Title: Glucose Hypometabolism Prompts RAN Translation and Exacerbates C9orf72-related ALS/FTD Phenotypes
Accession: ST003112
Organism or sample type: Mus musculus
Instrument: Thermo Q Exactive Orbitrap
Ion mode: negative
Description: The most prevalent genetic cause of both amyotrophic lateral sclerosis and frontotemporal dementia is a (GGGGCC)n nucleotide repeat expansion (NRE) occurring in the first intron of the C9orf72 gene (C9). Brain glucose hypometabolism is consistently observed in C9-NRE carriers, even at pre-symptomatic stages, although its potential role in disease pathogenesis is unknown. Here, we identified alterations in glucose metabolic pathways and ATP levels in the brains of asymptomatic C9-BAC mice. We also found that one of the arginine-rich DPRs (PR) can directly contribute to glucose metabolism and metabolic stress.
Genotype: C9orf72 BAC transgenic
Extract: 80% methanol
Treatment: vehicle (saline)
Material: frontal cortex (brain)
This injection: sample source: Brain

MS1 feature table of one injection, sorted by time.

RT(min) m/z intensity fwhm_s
10.82 256.009 6.2e4 7
10.82 437.078 6.1e4 6
10.82 118.969 5.9e4 17
10.82 403.098 5.6e4 6
10.82 430.140 4.7e4 11
10.82 210.991 4.2e4 11
10.82 96.945 4.0e4 14
10.82 183.006 3.8e4 8
10.82 78.958 3.7e4 22
10.82 116.983 3.5e4 8
10.82 169.040 3.3e4 9
10.84 401.102 1.5e5 8
10.84 565.099 1.4e5 9
10.84 167.837 1.2e5 12
10.84 171.831 8.6e4 11
10.84 88.988 7.5e4 30
10.84 89.021 7.1e4 7
10.84 207.015 7.0e4 19
10.84 143.071 6.8e4 47
10.84 587.080 6.1e4 11
10.84 715.101 5.6e4 9
10.84 567.096 4.8e4 6
10.84 439.075 4.2e4 7
10.84 372.052 3.7e4 6
10.84 154.993 3.1e4 9
10.86 229.002 8.8e4 23
10.86 195.811 8.0e4 15
10.86 542.114 7.4e4 7
10.86 387.078 6.5e4 10
10.86 199.805 6.1e4 8
10.86 346.229 5.6e4 6
10.86 158.046 5.3e4 38
10.86 296.013 4.0e4 12
10.86 169.050 2.5e4 17
10.86 112.023 2.3e4 9
10.86 128.073 2.3e4 9
10.88 381.031 2.4e5 19
10.88 401.057 2.2e5 13
10.88 249.055 2.1e5 11
10.88 384.061 1.0e5 14
10.88 228.064 8.3e4 14
10.88 245.078 8.2e4 10
10.88 377.002 7.5e4 8
10.88 379.015 7.4e4 13
10.88 633.123 6.2e4 12
10.88 215.993 5.0e4 15
10.88 164.035 4.5e4 17
10.88 395.063 4.5e4 6
10.88 428.059 3.7e4 14
10.88 160.061 3.5e4 8
10.88 138.860 3.2e4 13
10.88 128.046 2.6e4 13
10.90 138.020 1.7e5 57
10.90 299.025 1.7e5 12
10.90 334.126 1.6e5 11
10.90 116.972 1.5e5 23
10.90 230.115 1.2e5 10
10.90 89.028 5.5e4 20
10.90 281.015 4.9e4 18
10.90 469.126 4.6e4 5
10.90 425.146 4.3e4 9
10.90 264.055 3.4e4 6
10.90 191.010 3.3e4 12
10.92 230.067 3.2e5 8
10.92 154.028 1.1e5 11
10.92 836.206 8.3e4 7
10.92 123.009 5.6e4 51
10.92 217.083 4.9e4 10
10.92 525.119 4.4e4 6
10.92 108.045 3.8e4 43
10.94 675.122 6.6e4 8
10.94 205.072 4.2e4 12
10.94 72.574 3.3e4 7
10.94 243.077 2.7e4 7
10.96 170.833 3.0e5 10
10.96 168.836 2.0e5 11
10.96 431.091 1.9e5 18
10.96 156.912 7.6e4 30
10.96 378.097 7.5e4 7
10.96 174.829 7.0e4 8
10.96 364.036 6.1e4 8
10.96 342.053 5.3e4 7
10.96 227.086 5.1e4 7
10.96 99.020 4.0e4 18
10.96 159.030 3.9e4 8
10.96 175.061 3.7e4 10
10.96 257.176 3.4e4 6
10.96 87.020 3.2e4 18
10.98 498.104 2.8e5 12
10.98 76.521 2.1e5 7
10.98 593.144 2.0e5 10
10.98 516.114 7.1e4 12
10.98 254.882 6.3e4 11
10.98 178.815 5.6e4 10
10.98 294.029 5.0e4 12
10.98 254.078 4.5e4 12
10.98 117.075 4.2e4 12
10.98 389.996 3.8e4 7
10.98 270.928 3.7e4 8
10.98 207.030 3.1e4 6
